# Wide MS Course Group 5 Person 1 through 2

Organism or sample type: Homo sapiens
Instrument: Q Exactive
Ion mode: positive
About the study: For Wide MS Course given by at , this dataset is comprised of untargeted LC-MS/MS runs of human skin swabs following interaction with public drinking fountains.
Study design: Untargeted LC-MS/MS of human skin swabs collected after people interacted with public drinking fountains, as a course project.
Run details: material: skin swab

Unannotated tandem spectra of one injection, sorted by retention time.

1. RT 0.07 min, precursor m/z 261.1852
261.1846   999 / 149.0236   441 / 205.1257   162
123.0823   45 / 107.0864   42 / 95.9478   40
138.1347   39 / 77.0933   39 / 203.1114   37
154.0357   35

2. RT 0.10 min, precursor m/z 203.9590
113.9640   999 / 131.9744   839 / 118.0865   594
149.9866   250 / 147.0817   140 / 121.0661   115
145.1034   94 / 87.0926   89 / 161.0981   89
163.1133   87 / 177.1291   84 / 149.0243   83
116.0715   77 / 90.9486   74 / 133.9766   72
185.1366   65 / 196.2340   63 / 111.1507   60
102.1217   54

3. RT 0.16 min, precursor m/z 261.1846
261.1846   999 / 149.0234   420 / 116.0541   66
205.1241   48 / 88.0228   40 / 245.2671   40
157.1023   39 / 213.1450   36 / 200.7604   34
113.0366   33 / 112.0198   33 / 81.0712   31

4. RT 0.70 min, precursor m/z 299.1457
299.1458   999 / 169.0500   91 / 181.0496   79
241.1087   67 / 151.0411   65 / 166.0884   59
116.0722   56 / 120.0824   56 / 167.0725   53
85.0298   51 / 281.1422   48 / 86.0980   48
109.0662   42 / 252.1737   42 / 110.0726   39
234.1152   38 / 123.0815   36 / 187.0292   30
99.0455   25 / 139.0405   24 / 152.0588   23
183.1152   21 / 95.0502   21 / 83.0503   21
213.0449   20 / 84.0816   19 / 211.1464   19
187.1107   19 / 151.0766   19 / 181.0873   18
282.1733   17 / 111.0816   17 / 156.0786   17
121.1025   17 / 280.1214   17 / 268.1701   17

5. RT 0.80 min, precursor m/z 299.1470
299.1461   999 / 281.1415   51 / 241.1081   48
167.0722   44 / 151.0406   41 / 203.0240   34
109.0662   25 / 95.0503   25 / 283.1720   24
99.0454   23 / 187.0295   23 / 87.0452   22
86.0974   21 / 239.0912   20 / 81.0709   19
139.0406   19 / 181.0872   19 / 116.0719   19
95.0865   17 / 123.0819   17 / 111.0819   17
107.0867   15 / 239.1281   15 / 151.0766   15
119.0867   15 / 181.0504   15 / 155.0716   14
149.0599   14 / 173.0138   14 / 235.1169   13
135.0821   13 / 123.0455   12 / 175.0298   12
100.0765   11 / 183.1151   11 / 187.1111   11

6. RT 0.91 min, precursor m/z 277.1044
149.0232   999 / 259.1182   380 / 81.0710   189
95.0506   182 / 99.0451   174 / 95.0869   157
121.0410   143 / 86.0977   142 / 97.0665   119
107.0866   107 / 139.0514   102 / 91.0555   101
109.0659   101 / 165.0932   100 / 261.1265   96
85.0293   96 / 120.0826   94 / 161.0976   93
93.0711   91 / 207.1045   91 / 221.9730   89
99.0818   89 / 208.9929   88 / 179.1079   85
203.0239   81 / 125.0976   80 / 115.0765   78
127.9391   73 / 139.0769   72 / 84.0819   70
83.0501   69 / 87.1239   67

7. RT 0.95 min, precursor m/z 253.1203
166.0863   999 / 120.0810   699 / 253.1206   681
235.1082   550 / 207.1129   259 / 121.0398   196
193.0835   180 / 167.0900   119 / 236.1107   75
121.0845   75 / 107.0871   55 / 125.0977   53
162.0934   51 / 237.1144   50 / 171.0873   50
103.0404   47 / 195.1025   46 / 149.0614   46
97.0662   46 / 139.0517   46 / 95.0505   44
180.0926   40

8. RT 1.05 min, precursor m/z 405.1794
245.0694   999 / 303.0859   761 / 188.0708   576
217.0778   477 / 151.0389   441 / 104.0712   228
199.0668   224 / 181.0522   211 / 167.0728   211
227.0618   169 / 263.0844   168 / 205.1004   140
243.0275   124 / 359.1804   120 / 139.0404   119
227.0954   119 / 123.0452   108 / 235.0868   98
246.0741   83 / 177.0560   66 / 146.0614   63
167.1085   60 / 304.0935   56 / 140.0697   56
209.0830   55 / 118.0875   55 / 165.0565   52
147.0456   52 / 125.0974   48 / 341.1689   46
144.0826   40

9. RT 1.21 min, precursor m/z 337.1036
181.0834   999 / 184.1699   398 / 121.0414   201
279.1451   112 / 120.0820   102 / 136.0773   97
99.0451   85 / 129.1037   70 / 141.0920   66
153.0926   60 / 234.1497   59 / 109.0661   55
165.0565   53 / 166.0885   52 / 182.0836   52
139.0514   50 / 206.0951   50 / 103.0404   48
235.1546   47 / 140.0698   46 / 75.9336   41

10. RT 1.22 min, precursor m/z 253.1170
235.1079   999 / 193.0835   883 / 121.0398   237
236.1102   160 / 194.0873   99 / 97.0663   84
95.0506   75 / 223.0981   75 / 195.1033   74
237.1148   69 / 99.0455   59 / 109.0662   56
93.0710   40 / 149.0969   40

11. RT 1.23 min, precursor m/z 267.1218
245.0107   999 / 207.0989   700 / 209.0816   532
99.0455   340 / 109.0662   279 / 244.8893   243
95.0504   227 / 209.0605   222 / 123.0816   189
113.9648   141 / 209.1194   133 / 95.0869   128
249.1225   119 / 167.0722   112 / 139.0513   111
111.0815   107 / 249.1501   102 / 136.0627   101
162.0923   100 / 191.1087   100 / 81.0712   100
149.0975   99 / 139.0768   98 / 234.9030   98
135.0818   95 / 97.0658   95 / 251.1289   92
99.0818   91 / 225.1131   90 / 167.1083   85
149.0610   85 / 189.1296   83 / 109.1022   82
93.0711   81 / 231.1406   80 / 125.0611   80

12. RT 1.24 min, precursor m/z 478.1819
159.0764   999 / 176.1030   918 / 303.0862   168
249.1577   147 / 113.0724   114 / 193.0856   86
177.1092   80 / 160.0800   61 / 151.0408   43

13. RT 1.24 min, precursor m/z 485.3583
485.3577   999 / 102.0917   978 / 140.0681   418
184.1700   388 / 302.2004   141 / 385.2745   63
84.0820   61 / 283.1561   52 / 225.1123   45
202.1097   42

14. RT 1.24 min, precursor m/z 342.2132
181.0494   999 / 163.0753   657 / 105.0350   452
140.0701   372 / 87.0455   201 / 110.0730   198
297.1592   188 / 156.0790   170 / 103.0401   137
97.0299   134 / 173.0939   134 / 133.0873   78
89.0609   73 / 86.0978   68 / 182.0541   67
184.0755   64 / 109.0663   56 / 182.0288   52
155.0714   49 / 144.1032   44

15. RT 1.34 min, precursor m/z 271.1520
227.1753   999 / 271.1559   861 / 100.1125   398
209.1652   247 / 139.0496   81 / 172.0629   66
99.0456   62 / 228.1824   60 / 227.1539   55
155.0338   53 / 95.0506   53 / 137.0616   52

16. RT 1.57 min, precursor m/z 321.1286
303.1414   999 / 139.0392   240 / 241.1472   143
99.0455   131 / 304.1507   121 / 305.1407   113
109.0661   104 / 123.0452   91 / 123.0815   91
259.1577   56 / 223.1344   52 / 86.0976   48
263.0928   48 / 137.0616   46 / 87.0451   44
95.0504   41 / 265.1078   40

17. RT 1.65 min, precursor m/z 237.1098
237.1093   999 / 163.0776   115 / 221.1202   105
95.0496   94 / 99.0444   88 / 193.0847   86
109.0650   82 / 89.0610   63 / 123.0806   63
135.0806   62 / 177.0929   62 / 179.1065   62
220.0989   59 / 219.1017   58 / 105.0351   58
149.0960   54 / 191.1096   51 / 161.0982   51
81.0712   50 / 153.0930   47 / 221.0830   46
179.0722   46 / 119.0870   46 / 193.0522   44
133.1025   44 / 193.1251   44 / 125.0611   42
111.0820   42 / 107.0870   40 / 121.0664   40
139.0406   40 / 93.0712   39 / 123.0455   39
91.0556   37 / 151.0771   36 / 102.0927   36

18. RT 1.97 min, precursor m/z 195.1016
195.1041   999 / 107.0495   798 / 135.0804   541
163.0753   534 / 167.0702   481 / 151.0383   427
95.0496   318 / 138.0663   312 / 137.0960   299
151.0753   290 / 179.0702   281 / 109.0651   261
137.0596   248 / 107.0858   241 / 125.0599   218
93.0704   213 / 99.0445   208 / 149.0960   205
179.1089   195 / 177.0908   180 / 123.0806   176
105.0703   176 / 121.0649   153 / 95.0860   151
153.0912   146 / 135.0442   145 / 119.0870   142
91.0546   126 / 133.1028   125 / 109.1015   124
151.1115   123 / 81.0704   117 / 79.0548   109
139.0760   109 / 121.1013   104 / 89.0602   95

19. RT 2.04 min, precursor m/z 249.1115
159.0804   999 / 187.0754   868 / 131.0856   705
189.0907   558 / 204.0782   475 / 191.0685   455
231.1010   438 / 109.0652   382 / 129.0699   341
161.0984   340 / 121.0650   327 / 123.0806   321
173.0983   308 / 99.0444   305 / 85.0653   298
191.1066   295 / 149.0980   273 / 95.0496   271
93.0703   262 / 233.1205   261 / 157.0649   258
135.0804   253 / 143.0859   245 / 133.1012   242
81.0704   240 / 95.0859   240 / 105.0702   235
107.0859   234 / 189.1279   231 / 231.1413   229
145.1011   220 / 209.0817   215 / 175.0754   215
125.0597   214 / 171.0806   213 / 221.1206   206

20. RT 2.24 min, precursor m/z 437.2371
437.2366   999 / 139.0518   47 / 151.0408   38
86.0978   38 / 298.2061   37 / 95.0502   33
173.1308   28 / 139.0404   28 / 84.0821   27
107.0505   24 / 123.0452   23 / 391.2008   20
121.0402   19 / 137.0599   18 / 166.1596   17
419.1815   15 / 421.1899   15 / 115.0400   14
97.0298   14 / 195.0786   13 / 109.0658   13
149.0245   13 / 181.0511   12 / 125.0608   12
99.0452   12 / 123.0817   11 / 152.0438   11
85.0296   11 / 280.1696   11 / 109.1026   11
167.0721   11 / 307.1177   10 / 97.0664   10
179.0720   10 / 141.0931   10 / 85.0659   10

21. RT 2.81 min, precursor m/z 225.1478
225.1461   999 / 207.1378   968 / 99.0444   366
137.0961   296 / 109.1015   228 / 149.0960   225
167.1066   216 / 123.0806   207 / 121.1013   168
107.0858   166 / 208.1418   161 / 125.0962   158
133.1012   146 / 151.1117   145 / 189.1273   142
93.0703   136 / 95.0496   136 / 209.1537   130
119.0857   129 / 189.0910   126 / 161.0959   126
95.0859   123 / 109.0651   119 / 81.0704   113
167.0701   112 / 135.0805   105 / 165.1272   102
97.0652   101 / 207.1046   100 / 179.1064   98
147.1167   98 / 105.0702   95 / 127.0755   95
111.0807   90 / 99.0808   89 / 165.0908   82

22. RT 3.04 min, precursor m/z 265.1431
265.1416   999 / 99.0445   402 / 249.1523   316
109.0651   289 / 247.1371   258 / 123.0806   257
95.0496   242 / 231.1379   232 / 107.0858   228
209.1203   226 / 191.1064   220 / 145.1012   219
249.1156   218 / 119.0857   210 / 173.0599   207
205.1222   204 / 93.0704   202 / 161.0960   194
131.0858   188 / 135.0804   185 / 149.0963   185
121.0650   180 / 121.1015   180 / 81.0705   180
95.0860   180 / 85.0653   173 / 105.0703   172
205.0859   169 / 189.1302   168 / 207.1014   165
97.0653   163 / 167.1066   160 / 111.0809   153
101.0603   148 / 189.0911   145 / 163.1117   145

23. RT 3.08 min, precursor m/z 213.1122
125.0962   999 / 213.1153   556 / 97.1016   522
107.0859   449 / 121.1014   352 / 167.1066   310
153.0930   275 / 81.0705   263 / 93.0704   258
109.1014   253 / 195.1014   230 / 79.0548   227
149.0961   213 / 135.0806   208 / 171.1016   181
169.1460   181 / 131.0856   165 / 95.0861   162
123.0806   150 / 125.0599   148 / 169.0862   148
83.0862   143 / 133.1029   142 / 150.0630   128
177.0910   111 / 111.0807   108 / 83.0498   107
126.0996   96 / 109.0652   92 / 95.0497   84
97.0652   81 / 99.0455   78 / 151.1118   74
141.0929   73 / 91.0548   70 / 135.1170   70

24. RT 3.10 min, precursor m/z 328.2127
99.0445   999 / 125.0962   974 / 107.0859   826
183.1015   722 / 202.1075   707 / 155.1066   697
95.0861   676 / 81.0705   656 / 123.1170   641
123.0807   632 / 127.1119   621 / 275.2048   556
143.0959   549 / 189.1300   513 / 109.0651   470
293.2155   468 / 93.0703   462 / 328.2134   459
95.0496   427 / 85.0654   397 / 121.1015   387
153.0908   371 / 97.0652   368 / 143.1083   355
99.0809   352 / 125.0599   352 / 211.1689   352
127.0756   351 / 137.0961   337 / 135.0805   336
165.1273   331 / 149.0980   328 / 119.0856   321
137.0596   320 / 105.0705   313 / 111.0820   298

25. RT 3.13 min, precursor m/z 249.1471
249.1503   999 / 145.1011   116 / 85.0654   113
109.0663   111 / 99.0445   108 / 191.1062   97
107.0871   97 / 93.0703   93 / 105.0714   92
123.0806   91 / 131.0855   90 / 189.1275   90
133.1029   88 / 135.0805   84 / 175.1116   83
81.0705   82 / 159.0803   82 / 147.1169   81
119.0858   79 / 121.1029   74 / 233.1531   74
121.0649   71 / 231.1415   70 / 173.0960   70
95.0859   69 / 171.1170   68 / 187.0756   61
95.0506   60 / 109.1016   59 / 189.0911   56
149.0959   56 / 161.0961   55 / 163.1121   55
105.0339   53 / 173.1349   50 / 111.0820   50

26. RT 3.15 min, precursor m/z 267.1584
267.1564   999 / 183.1015   323 / 105.0338   269
151.0752   265 / 249.1521   264 / 123.0806   263
99.0445   259 / 123.1169   253 / 209.1171   249
152.0832   213 / 107.0859   212 / 233.1534   203
93.0703   200 / 81.0705   196 / 166.0624   193
109.0651   181 / 191.1065   180 / 121.1013   170
145.1030   168 / 95.0859   165 / 231.1381   163
119.0857   160 / 163.1118   147 / 135.0805   144
137.0963   139 / 85.0661   139 / 105.0702   138
167.1066   138 / 149.0962   135 / 165.0932   135
133.1012   132 / 111.0807   130 / 95.0496   130
129.0548   129 / 189.1272   128 / 179.1065   127

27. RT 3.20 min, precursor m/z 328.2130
99.0445   999 / 95.0859   764 / 107.0871   757
81.0704   756 / 125.0978   744 / 137.0597   722
123.0806   677 / 265.1431   661 / 93.0703   594
127.0755   567 / 109.0651   540 / 97.0652   534
99.0809   505 / 155.1087   476 / 95.0506   464
109.1015   450 / 163.0753   439 / 85.0653   428
121.1013   422 / 127.1135   421 / 167.1070   407
315.0861   402 / 111.0808   399 / 123.1171   398
83.0497   397 / 149.0982   396 / 151.0753   393
137.0977   384 / 202.1076   370 / 105.0704   366
125.0600   366 / 145.1013   365 / 135.0804   359
119.0872   352 / 153.0909   347 / 328.2170   340

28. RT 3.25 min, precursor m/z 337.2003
337.1981   999 / 107.0494   61 / 99.0445   52
109.0651   44 / 123.0805   38 / 279.1619   37
95.0495   35 / 95.0860   32 / 297.0417   32
125.0963   32 / 107.0859   30 / 319.1949   26
153.0909   26 / 81.0705   26 / 93.0704   25
133.1030   24 / 137.0961   24 / 185.0388   23
135.0822   22 / 109.1014   22 / 163.1114   22
149.0981   22 / 111.0809   21 / 119.0872   21
317.1145   21 / 145.1010   21 / 141.0909   20
105.0704   20 / 121.1014   20 / 163.0751   20
85.0655   19 / 97.0653   18 / 125.0598   18
165.0908   18 / 321.1747   18 / 121.0649   17

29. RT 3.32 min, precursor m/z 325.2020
107.0494   999 / 99.0445   801 / 325.2039   608
107.0859   600 / 123.0806   573 / 125.0962   556
95.0860   550 / 109.0651   530 / 93.0703   517
137.0598   499 / 131.0492   467 / 81.0705   416
121.1013   412 / 95.0495   406 / 119.0858   392
127.1119   384 / 109.1015   382 / 133.1013   380
135.0804   379 / 153.0910   367 / 76.0400   366
111.0807   362 / 163.1118   345 / 97.0652   341
155.1066   336 / 121.0651   331 / 291.1999   327
145.1011   325 / 105.0702   323 / 147.1169   322
307.1932   322 / 151.1118   320 / 163.0751   317
137.0961   317 / 127.0754   315 / 99.0809   306

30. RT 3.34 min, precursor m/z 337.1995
337.1980   999 / 123.0807   68 / 109.0652   66
125.0963   62 / 107.0858   60 / 99.0444   59
95.0870   56 / 153.0909   54 / 279.1617   52
93.0714   49 / 95.0496   48 / 119.0858   45
149.0585   44 / 135.0805   44 / 111.0809   43
107.0494   42 / 81.0712   40 / 165.0910   38
133.1012   37 / 149.0981   37 / 137.0596   36
125.0598   36 / 265.1411   35 / 145.1011   35
319.1952   35 / 137.0962   34 / 155.1067   34
151.1115   33 / 163.1117   33 / 147.1167   32
127.1135   32 / 109.1015   32 / 121.0649   31
85.0653   31 / 97.0654   31 / 83.0498   30
